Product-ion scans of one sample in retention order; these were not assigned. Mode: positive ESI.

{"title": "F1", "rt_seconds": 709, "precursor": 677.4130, "MZ": [101.1026, 108.9487, 156.9768, 176.0648, 177.0395, 193.1273, 226.9513, 227.1139, 271.9882, 283.1624, 338.2338, 371.1681, 467.3739, 474.3312, 499.2334, 509.3357, 511.2936, 550.3460, 563.3588, 573.3691, 586.4368, 608.4227, 614.0895, 631.3959, 651.7696, 675.4845, 675.5669, 677.4104], "rel": [11, 12, 13, 13, 19, 14, 13, 14, 14, 13, 12, 13, 13, 12, 12, 14, 15, 14, 15, 12, 19, 12, 12, 13, 12, 46, 23, 100]}

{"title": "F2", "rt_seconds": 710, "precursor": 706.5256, "MZ": [109.1004, 119.0560, 124.0873, 145.0889, 177.1190, 185.1151, 226.2133, 260.1645, 261.1812, 306.8784, 341.8376, 349.1834, 396.0963, 433.9359, 439.1402, 464.2724, 467.3745, 492.3465, 530.3825, 532.4007, 547.5380, 563.5056, 586.4313, 663.4544, 669.0165, 704.4676, 704.5013, 706.5295], "rel": [13, 13, 24, 13, 12, 13, 12, 43, 13, 11, 14, 14, 12, 10, 11, 11, 11, 12, 40, 13, 15, 12, 22, 11, 15, 11, 12, 100]}

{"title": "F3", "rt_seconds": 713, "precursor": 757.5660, "MZ": [87.0483, 117.0918, 131.0722, 137.1122, 149.0512, 158.9653, 200.9532, 275.1826, 312.8253, 314.2225, 317.1295, 352.9028, 355.0828, 357.0709, 361.9445, 367.2168, 423.7857, 427.0946, 472.2795, 487.9206, 516.3922, 590.3736, 645.4518, 647.4446, 647.5104, 699.0255, 728.1083, 757.5676], "rel": [23, 14, 20, 18, 15, 13, 14, 15, 14, 15, 16, 15, 13, 13, 16, 13, 16, 14, 15, 13, 16, 16, 26, 14, 16, 13, 20, 100]}

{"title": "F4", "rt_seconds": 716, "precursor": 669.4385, "MZ": [90.9756, 115.0771, 158.9603, 226.9523, 253.0738, 258.1909, 261.1693, 298.9663, 307.3024, 315.1439, 333.9981, 352.9032, 357.8123, 362.9465, 369.0906, 382.8509, 411.1430, 510.5467, 530.3735, 555.0043, 586.4346, 587.4277, 625.9979, 663.9952, 665.4559, 665.6970, 666.5685, 669.4420], "rel": [11, 12, 27, 25, 9, 10, 18, 9, 9, 9, 10, 10, 9, 12, 11, 11, 13, 9, 12, 10, 10, 10, 10, 10, 12, 11, 11, 100]}

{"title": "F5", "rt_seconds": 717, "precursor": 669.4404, "MZ": [84.0846, 87.0506, 118.0882, 134.0205, 157.1286, 175.0375, 226.9516, 233.1723, 242.9284, 298.9775, 307.1150, 310.0096, 311.2990, 362.3622, 387.1733, 394.8898, 401.0207, 407.2350, 412.2206, 474.3185, 530.3871, 533.0146, 586.4446, 614.8282, 646.4108, 666.6625, 666.9859, 669.4402], "rel": [14, 15, 14, 11, 10, 10, 31, 11, 10, 15, 13, 13, 14, 14, 13, 10, 10, 10, 11, 13, 31, 11, 15, 13, 13, 10, 20, 100]}

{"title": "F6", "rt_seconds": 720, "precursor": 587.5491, "MZ": [107.9382, 124.0833, 176.0300, 176.0629, 178.0879, 185.9971, 188.0115, 190.0395, 191.1812, 198.1426, 200.9508, 216.9236, 243.0270, 245.1513, 267.1178, 269.9062, 298.3392, 302.8992, 310.3239, 338.8911, 383.1422, 418.2553, 475.3216, 530.3747, 558.6767, 565.3655, 585.5192, 587.5513], "rel": [8, 10, 9, 8, 8, 9, 9, 11, 8, 11, 9, 29, 10, 10, 11, 10, 9, 10, 10, 9, 10, 9, 9, 15, 8, 9, 14, 100]}

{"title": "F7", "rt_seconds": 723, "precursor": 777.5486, "MZ": [100.9404, 163.0006, 200.1287, 216.9232, 218.9150, 218.9434, 249.0668, 250.0749, 285.1021, 297.7008, 300.9923, 356.4331, 365.1896, 392.2740, 397.1278, 429.9594, 497.3324, 575.0524, 624.9629, 667.4308, 675.4510, 707.5087, 713.3478, 774.6190, 774.7111, 775.5345, 775.6853, 777.5425], "rel": [13, 14, 20, 20, 14, 15, 13, 13, 26, 17, 13, 14, 14, 14, 15, 13, 12, 13, 12, 13, 13, 13, 13, 21, 13, 32, 16, 100]}

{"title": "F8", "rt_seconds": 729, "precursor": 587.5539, "MZ": [120.9859, 133.1021, 134.0188, 148.0833, 157.9528, 158.9647, 162.0489, 175.0304, 176.0667, 184.8940, 185.8900, 216.9223, 232.8457, 258.9341, 296.2094, 329.1856, 354.8911, 406.8117, 459.3367, 464.8736, 473.3600, 500.9825, 529.4249, 530.3767, 577.4331, 584.4045, 585.4548, 587.5543], "rel": [9, 15, 6, 7, 9, 6, 7, 8, 7, 8, 6, 7, 7, 6, 6, 6, 6, 6, 6, 8, 7, 8, 7, 7, 8, 6, 11, 100]}

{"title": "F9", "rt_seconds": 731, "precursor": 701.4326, "MZ": [90.9767, 117.0900, 158.8602, 158.9698, 200.0842, 203.1354, 226.9524, 227.9623, 246.1114, 268.9637, 281.2918, 292.9495, 320.8694, 325.9566, 360.8687, 378.8979, 397.2436, 429.0704, 454.8912, 499.3483, 546.5233, 563.3062, 631.0121, 645.3722, 698.4556, 698.6445, 699.4382, 701.4305], "rel": [19, 17, 15, 26, 16, 20, 55, 16, 15, 17, 18, 16, 15, 17, 15, 17, 18, 15, 20, 16, 15, 17, 16, 17, 19, 18, 16, 100]}

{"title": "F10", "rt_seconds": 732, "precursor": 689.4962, "MZ": [163.0005, 169.0504, 177.0668, 182.9003, 204.9892, 216.9213, 226.9504, 268.9597, 293.2210, 316.9068, 325.2670, 352.7980, 377.7600, 380.7526, 383.0291, 401.6726, 416.9915, 420.0172, 465.2534, 549.4836, 576.3781, 577.3685, 619.3793, 643.5562, 685.5994, 687.5470, 687.6310, 689.4964], "rel": [8, 7, 7, 8, 8, 18, 12, 8, 9, 8, 11, 8, 11, 8, 9, 8, 8, 10, 8, 8, 9, 17, 9, 7, 7, 10, 7, 100]}

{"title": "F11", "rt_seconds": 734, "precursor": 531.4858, "MZ": [90.9775, 120.9873, 155.0768, 158.0232, 158.9659, 162.0580, 176.0617, 210.0496, 226.0571, 226.9481, 260.9484, 261.1514, 286.2375, 333.8781, 343.1534, 355.8632, 392.1759, 394.2613, 399.2425, 460.4024, 475.3399, 488.8355, 507.3444, 529.2020, 529.3346, 529.3940, 529.4901, 531.4886], "rel": [14, 11, 11, 14, 35, 10, 18, 8, 9, 31, 12, 9, 13, 9, 13, 13, 11, 10, 9, 9, 12, 15, 15, 9, 12, 9, 10, 100]}

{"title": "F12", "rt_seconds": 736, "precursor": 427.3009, "MZ": [90.9755, 90.9907, 158.9643, 176.0694, 204.0255, 215.1302, 226.9524, 242.8998, 258.8873, 266.9617, 294.2772, 314.2054, 323.9597, 324.3212, 326.8824, 344.8342, 357.1383, 361.1624, 362.1415, 369.2465, 377.1190, 379.1329, 406.2554, 409.9098, 425.1581, 425.2196, 425.2783, 427.3033], "rel": [8, 7, 20, 6, 11, 6, 27, 7, 8, 8, 7, 7, 7, 6, 10, 8, 7, 9, 7, 9, 8, 10, 8, 8, 10, 9, 8, 100]}

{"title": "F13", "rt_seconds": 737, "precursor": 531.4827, "MZ": [135.0061, 138.1073, 158.9628, 162.0487, 174.0537, 175.0307, 176.0342, 176.0591, 184.8807, 190.9740, 192.9515, 193.0438, 218.9186, 226.9495, 232.0425, 265.2999, 284.1508, 284.3016, 298.0319, 328.9865, 371.1493, 372.4411, 377.2289, 461.4535, 487.3170, 528.5172, 529.4099, 531.4841], "rel": [15, 12, 15, 13, 12, 13, 11, 13, 13, 13, 16, 11, 11, 28, 14, 13, 13, 14, 11, 12, 15, 14, 12, 12, 13, 13, 13, 100]}

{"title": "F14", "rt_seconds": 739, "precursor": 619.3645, "MZ": [134.9993, 158.0182, 158.9673, 175.0347, 204.9711, 213.9558, 216.9144, 226.9526, 243.9407, 270.0093, 294.1360, 349.0649, 385.3028, 416.4093, 416.9490, 448.0118, 486.1639, 533.1480, 552.0074, 553.0307, 555.4831, 573.3546, 574.3727, 579.9700, 616.4559, 617.4660, 617.5652, 619.3690], "rel": [13, 12, 12, 15, 13, 13, 13, 14, 12, 13, 12, 16, 15, 18, 16, 15, 12, 14, 14, 15, 13, 18, 12, 14, 13, 18, 12, 100]}

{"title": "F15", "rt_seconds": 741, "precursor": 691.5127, "MZ": [95.0843, 162.0529, 182.0252, 196.0664, 208.1237, 216.9216, 241.0756, 252.9030, 278.1894, 286.0371, 334.9579, 363.1945, 389.3114, 418.1134, 425.2080, 444.3069, 467.2697, 467.9317, 551.5123, 552.5107, 577.3749, 578.3760, 579.3880, 579.4807, 580.3964, 611.3865, 689.4956, 691.5115], "rel": [5, 5, 5, 5, 6, 5, 6, 5, 5, 8, 4, 5, 5, 4, 4, 4, 7, 4, 5, 4, 10, 6, 15, 5, 6, 5, 72, 100]}

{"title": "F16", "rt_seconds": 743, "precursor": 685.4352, "MZ": [61.0154, 117.1006, 133.0875, 141.0557, 158.9652, 174.9977, 176.0643, 195.0662, 200.9565, 216.9240, 218.9134, 239.0509, 255.0604, 255.2319, 284.9105, 296.2964, 314.9673, 379.9544, 480.8122, 488.9058, 549.4932, 559.4290, 573.7474, 628.4670, 673.2576, 678.3531, 683.4521, 685.4286], "rel": [28, 20, 19, 27, 22, 19, 20, 34, 22, 27, 21, 22, 19, 22, 21, 18, 22, 20, 24, 19, 20, 19, 22, 20, 19, 20, 24, 100]}

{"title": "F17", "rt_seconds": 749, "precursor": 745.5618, "MZ": [133.8985, 162.0527, 201.1062, 206.1384, 208.9507, 239.0554, 260.0216, 268.0484, 274.8840, 278.8765, 303.0521, 335.0384, 352.8998, 354.1034, 388.0616, 405.9241, 430.1377, 443.0053, 471.9660, 557.3724, 557.8794, 566.0272, 575.3732, 633.4402, 634.4291, 701.4371, 702.4393, 745.5630], "rel": [13, 13, 13, 13, 14, 13, 12, 12, 12, 13, 16, 14, 12, 13, 12, 13, 14, 12, 12, 13, 13, 12, 12, 25, 14, 18, 19, 100]}

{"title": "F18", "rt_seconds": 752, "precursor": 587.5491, "MZ": [80.9462, 107.0828, 147.1187, 154.9728, 158.9677, 162.0512, 163.0312, 176.0701, 181.0422, 184.8967, 216.9194, 226.9546, 280.9981, 302.2032, 312.0424, 312.3163, 316.1150, 321.0470, 337.9843, 365.0076, 371.0905, 380.8113, 459.3323, 546.3412, 553.8525, 585.4664, 585.5306, 587.5479], "rel": [7, 7, 7, 7, 7, 7, 7, 7, 9, 9, 21, 7, 9, 8, 9, 7, 11, 6, 7, 8, 8, 7, 7, 7, 8, 10, 11, 100]}

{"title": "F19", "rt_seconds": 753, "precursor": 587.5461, "MZ": [90.9837, 107.9668, 132.9839, 135.0066, 149.0147, 158.9616, 163.0560, 176.0427, 216.9284, 218.9175, 226.9486, 247.9819, 256.9107, 269.9937, 283.0203, 283.2678, 286.1794, 288.1838, 294.9898, 299.0737, 381.9359, 386.1628, 459.3224, 460.3455, 530.3853, 537.1735, 585.5243, 587.5444], "rel": [14, 12, 9, 16, 9, 24, 13, 10, 12, 9, 18, 13, 10, 12, 10, 9, 9, 10, 9, 11, 11, 10, 14, 10, 9, 9, 10, 100]}

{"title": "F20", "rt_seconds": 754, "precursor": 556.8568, "MZ": [132.1022, 134.0146, 148.8345, 158.9667, 161.0258, 176.0603, 180.1645, 200.9502, 216.9239, 218.9330, 224.0631, 226.9478, 301.2134, 323.0136, 336.9300, 351.0280, 371.0148, 371.1692, 371.2331, 373.1161, 424.3564, 430.9173, 459.8231, 470.9860, 499.4414, 553.4765, 554.3688, 554.8651], "rel": [56, 55, 72, 59, 79, 62, 54, 79, 99, 55, 58, 91, 65, 58, 56, 57, 58, 71, 62, 72, 62, 66, 61, 70, 61, 70, 100, 58]}

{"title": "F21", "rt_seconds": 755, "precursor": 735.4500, "MZ": [158.9631, 176.0682, 177.0694, 200.9634, 205.0049, 216.9286, 219.1743, 226.9468, 242.2820, 261.1632, 286.1848, 293.1442, 324.3262, 324.8921, 336.1969, 359.0174, 362.9190, 391.9760, 443.7588, 446.8042, 496.3098, 497.2802, 508.7921, 656.6694, 696.4517, 733.4459, 733.4875, 735.4473], "rel": [28, 11, 15, 12, 12, 15, 12, 46, 12, 11, 14, 12, 17, 17, 15, 12, 14, 12, 12, 12, 13, 12, 12, 13, 16, 16, 13, 100]}

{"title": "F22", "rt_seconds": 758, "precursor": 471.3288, "MZ": [73.0026, 134.0129, 134.9969, 148.9832, 158.9672, 162.0473, 172.0329, 181.0283, 184.8922, 184.9760, 200.9506, 201.0489, 218.9252, 220.9565, 226.9509, 231.0723, 244.1682, 252.9844, 256.2611, 303.1061, 336.9900, 339.1575, 394.0785, 417.9860, 425.3131, 468.5367, 469.3851, 471.3297], "rel": [13, 13, 15, 11, 13, 22, 11, 12, 12, 17, 14, 12, 13, 18, 16, 16, 16, 12, 12, 14, 12, 10, 11, 16, 10, 10, 14, 100]}

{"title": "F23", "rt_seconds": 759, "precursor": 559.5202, "MZ": [90.9776, 120.0076, 135.0026, 158.9660, 162.0506, 184.8876, 200.9551, 204.0232, 216.9244, 226.9530, 245.1051, 260.1690, 270.9823, 274.1856, 288.2020, 289.2018, 298.3501, 301.2121, 302.2182, 311.0182, 341.2122, 387.0244, 390.9766, 469.3394, 515.3186, 557.4438, 557.4924, 559.5167], "rel": [12, 12, 14, 25, 11, 13, 22, 10, 11, 10, 12, 11, 11, 11, 10, 11, 10, 29, 23, 14, 11, 10, 10, 14, 27, 17, 11, 100]}

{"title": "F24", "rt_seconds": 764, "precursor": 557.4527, "MZ": [90.9784, 96.0243, 158.9641, 162.0511, 163.0025, 177.1070, 193.0348, 206.1172, 226.9528, 227.0016, 256.2703, 273.0791, 285.0132, 286.1722, 288.9770, 294.8665, 296.9113, 301.2125, 302.2189, 307.0953, 353.2226, 357.1490, 457.2790, 513.1575, 515.3170, 554.3320, 554.3690, 554.8748], "rel": [59, 24, 20, 38, 20, 22, 18, 19, 35, 19, 18, 18, 21, 19, 20, 19, 21, 100, 56, 18, 19, 20, 20, 23, 27, 25, 19, 24]}

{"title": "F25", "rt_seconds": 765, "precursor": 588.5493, "MZ": [158.9623, 162.0483, 176.0648, 181.0494, 194.9452, 216.9194, 226.9520, 226.9805, 264.9217, 277.9626, 285.0166, 286.9126, 286.9496, 303.2268, 311.0129, 317.1996, 353.7945, 353.9142, 360.9912, 368.7794, 408.8747, 422.0676, 453.0336, 453.9734, 545.3773, 553.6301, 585.4484, 588.5527], "rel": [62, 30, 32, 29, 37, 77, 100, 38, 31, 35, 35, 29, 30, 32, 30, 30, 32, 29, 32, 30, 35, 30, 30, 28, 29, 28, 51, 89]}

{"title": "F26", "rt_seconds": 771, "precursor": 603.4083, "MZ": [100.1232, 203.1293, 291.2196, 333.1880, 336.9871, 363.2624, 402.2827, 430.0130, 461.6868, 473.3869, 475.9205, 481.1956, 501.0101, 537.0781, 537.3975, 537.4581, 538.3975, 539.3918, 539.6334, 547.1869, 557.3928, 559.3018, 561.4052, 599.4999, 600.5311, 601.4631, 601.5119, 603.4117], "rel": [15, 14, 9, 7, 10, 11, 12, 6, 6, 9, 6, 10, 6, 7, 100, 14, 19, 14, 11, 6, 13, 8, 13, 12, 6, 7, 7, 50]}

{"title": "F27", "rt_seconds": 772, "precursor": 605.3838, "MZ": [200.9539, 235.2135, 242.2966, 287.2376, 358.8851, 372.1525, 374.3186, 439.3266, 475.3448, 497.0055, 501.5407, 513.6917, 536.2962, 537.3948, 537.4892, 538.3997, 539.2789, 539.3930, 539.4654, 540.4022, 550.6158, 587.2354, 589.3569, 600.5090, 602.4104, 603.4056, 603.4895, 603.5380], "rel": [7, 7, 5, 7, 7, 6, 8, 7, 6, 9, 5, 10, 6, 100, 5, 52, 5, 7, 8, 8, 7, 6, 7, 6, 7, 38, 7, 5]}

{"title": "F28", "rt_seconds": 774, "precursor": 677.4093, "MZ": [162.0498, 176.0640, 187.1482, 258.1041, 261.1727, 265.1943, 274.1715, 360.2258, 376.2352, 425.3669, 443.1757, 482.5321, 494.2158, 495.2610, 497.7000, 500.2043, 525.5624, 535.4661, 537.4112, 538.3951, 539.4032, 552.3269, 563.4412, 608.3925, 635.0763, 645.3069, 664.4393, 677.4118], "rel": [17, 19, 14, 15, 15, 18, 14, 15, 16, 15, 14, 15, 17, 16, 14, 15, 16, 15, 23, 35, 16, 14, 14, 15, 17, 16, 15, 100]}

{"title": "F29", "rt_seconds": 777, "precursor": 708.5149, "MZ": [135.0048, 158.9614, 167.9875, 181.1284, 186.1194, 188.0990, 200.9553, 206.9010, 226.9521, 321.8455, 322.1666, 350.1566, 435.2914, 439.2054, 495.2654, 496.2715, 496.3754, 551.3269, 552.3327, 555.5289, 593.4561, 607.3924, 608.3903, 609.3965, 610.3908, 663.4562, 664.4572, 665.4593], "rel": [8, 10, 9, 9, 10, 8, 8, 8, 11, 9, 11, 15, 9, 15, 66, 22, 9, 88, 26, 8, 8, 100, 52, 12, 9, 77, 39, 16]}

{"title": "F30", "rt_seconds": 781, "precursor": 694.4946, "MZ": [115.1145, 203.1285, 216.9273, 218.9222, 218.9898, 226.9506, 257.0476, 258.8515, 282.2848, 300.2883, 327.2303, 363.1931, 439.2037, 496.2660, 537.4082, 538.4225, 539.3778, 551.3310, 551.4940, 552.3356, 607.3884, 607.4777, 608.3975, 609.3803, 663.4489, 664.4481, 691.4561, 692.3812], "rel": [15, 16, 20, 15, 18, 37, 16, 18, 16, 17, 16, 17, 20, 27, 38, 20, 16, 100, 25, 17, 44, 17, 42, 15, 60, 41, 57, 17]}

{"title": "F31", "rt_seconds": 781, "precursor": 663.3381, "MZ": [91.0543, 147.0938, 170.1466, 226.9107, 261.1237, 327.0219, 327.0605, 359.1410, 383.0709, 437.0055, 439.1281, 440.1300, 441.1234, 443.2021, 495.1789, 496.1823, 497.1825, 523.3796, 537.3026, 539.3441, 551.2310, 551.3054, 552.2365, 553.2401, 607.2833, 608.2841, 609.2886, 663.3321], "rel": [2, 4, 3, 5, 3, 2, 3, 3, 7, 2, 30, 11, 2, 2, 100, 38, 12, 3, 2, 2, 68, 3, 25, 10, 46, 24, 8, 28]}

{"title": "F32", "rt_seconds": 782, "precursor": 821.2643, "MZ": [87.0334, 118.0475, 156.1096, 158.1586, 159.0798, 258.1258, 316.1437, 362.8724, 384.8311, 414.8952, 418.9743, 477.7678, 498.3888, 609.2989, 616.8636, 685.3172, 686.0148, 686.1345, 686.3192, 686.3896, 687.3156, 688.4169, 752.2277, 753.1929, 763.3710, 785.3661, 813.0745, 817.9733], "rel": [10, 10, 20, 8, 6, 9, 6, 7, 8, 8, 7, 7, 6, 6, 7, 100, 7, 8, 76, 8, 21, 6, 8, 7, 7, 7, 7, 9]}

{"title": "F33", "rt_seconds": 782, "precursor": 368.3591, "MZ": [162.9642, 176.0384, 183.1505, 324.2651, 325.2706, 368.3618], "rel": [11, 12, 11, 7, 18, 100]}

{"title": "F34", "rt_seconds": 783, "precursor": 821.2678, "MZ": [78.0241, 111.0389, 144.0615, 146.8905, 156.0809, 158.0665, 158.1689, 214.1144, 219.1464, 226.9058, 242.8854, 258.1328, 298.3180, 419.1583, 422.8126, 488.8069, 491.8924, 671.9025, 680.4106, 685.3168, 685.4069, 686.2482, 686.3156, 686.4260, 687.3246, 687.3914, 704.3065, 818.9930], "rel": [4, 5, 4, 4, 4, 3, 5, 5, 3, 7, 3, 3, 3, 4, 4, 3, 4, 3, 4, 100, 7, 4, 55, 4, 13, 4, 3, 4]}

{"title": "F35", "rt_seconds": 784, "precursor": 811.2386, "MZ": [122.0616, 139.0527, 144.0564, 145.0922, 147.0664, 149.0861, 151.0732, 175.1090, 181.0185, 193.0819, 232.8519, 273.1343, 300.9191, 404.7558, 506.2486, 515.2329, 537.3091, 551.2650, 663.3253, 685.3126, 685.4905, 686.3194, 687.3252, 691.5617, 703.3784, 707.3325, 741.3924, 807.3956], "rel": [12, 9, 14, 15, 9, 12, 13, 12, 11, 17, 10, 14, 13, 12, 14, 11, 9, 9, 9, 100, 12, 26, 11, 9, 10, 11, 11, 9]}

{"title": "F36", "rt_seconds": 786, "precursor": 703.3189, "MZ": [87.0291, 132.0953, 200.0899, 226.9149, 227.9118, 307.9091, 362.8620, 362.9168, 365.9487, 372.1002, 414.1817, 416.1217, 434.0547, 440.1304, 495.0957, 495.1783, 510.5620, 551.2309, 552.2333, 607.2878, 607.3801, 608.3358, 647.4152, 663.3422, 666.3561, 685.3075, 697.4513, 701.2776], "rel": [20, 15, 20, 57, 18, 15, 27, 16, 17, 17, 17, 16, 16, 16, 15, 44, 16, 33, 27, 44, 14, 15, 15, 25, 16, 19, 14, 100]}

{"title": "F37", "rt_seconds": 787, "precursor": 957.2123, "MZ": [90.9611, 140.9358, 158.9403, 204.0940, 223.8578, 226.9119, 227.9214, 252.8308, 253.8317, 288.1530, 289.1390, 290.1472, 291.0282, 291.1672, 294.8846, 295.9146, 296.2451, 296.8831, 341.9988, 362.8789, 419.7627, 563.7369, 685.3183, 686.3104, 686.3928, 687.3185, 713.3524, 762.3668], "rel": [16, 16, 18, 15, 13, 100, 13, 12, 13, 12, 13, 11, 13, 11, 35, 11, 13, 12, 11, 17, 12, 16, 39, 32, 11, 17, 12, 13]}

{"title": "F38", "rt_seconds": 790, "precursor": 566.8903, "MZ": [49.0041, 67.0196, 90.9787, 158.9642, 162.0478, 206.8923, 216.9450, 226.9516, 227.9512, 227.9799, 238.9536, 294.8541, 294.9390, 301.1961, 319.1229, 362.9259, 367.0309, 398.0239, 408.9690, 421.1348, 438.2516, 476.9578, 563.8906, 564.3486, 564.4619, 564.5327, 564.8776, 565.3785], "rel": [11, 7, 30, 28, 9, 6, 9, 100, 11, 8, 7, 8, 7, 8, 9, 9, 6, 5, 7, 7, 6, 7, 8, 8, 8, 10, 5, 8]}

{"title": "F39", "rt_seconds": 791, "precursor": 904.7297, "MZ": [158.9662, 164.0073, 175.2213, 206.0196, 226.9514, 227.9559, 239.1503, 240.2371, 241.1823, 242.2847, 243.2880, 247.1569, 271.0474, 294.9395, 313.0580, 326.0580, 362.9284, 430.9146, 498.8977, 551.3258, 566.8911, 607.3961, 608.3890, 663.4533, 664.4664, 685.4370, 734.4675, 904.7203], "rel": [12, 9, 8, 16, 54, 7, 7, 10, 15, 100, 16, 13, 7, 9, 8, 12, 13, 20, 10, 18, 18, 24, 8, 30, 19, 9, 9, 10]}

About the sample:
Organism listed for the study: Homo sapiens
Instrument: maXis
Preparation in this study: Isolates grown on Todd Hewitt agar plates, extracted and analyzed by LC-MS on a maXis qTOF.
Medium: Todd Hewitt agar
Material: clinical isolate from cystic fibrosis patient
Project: CF Strains Todd Hewitt Agar
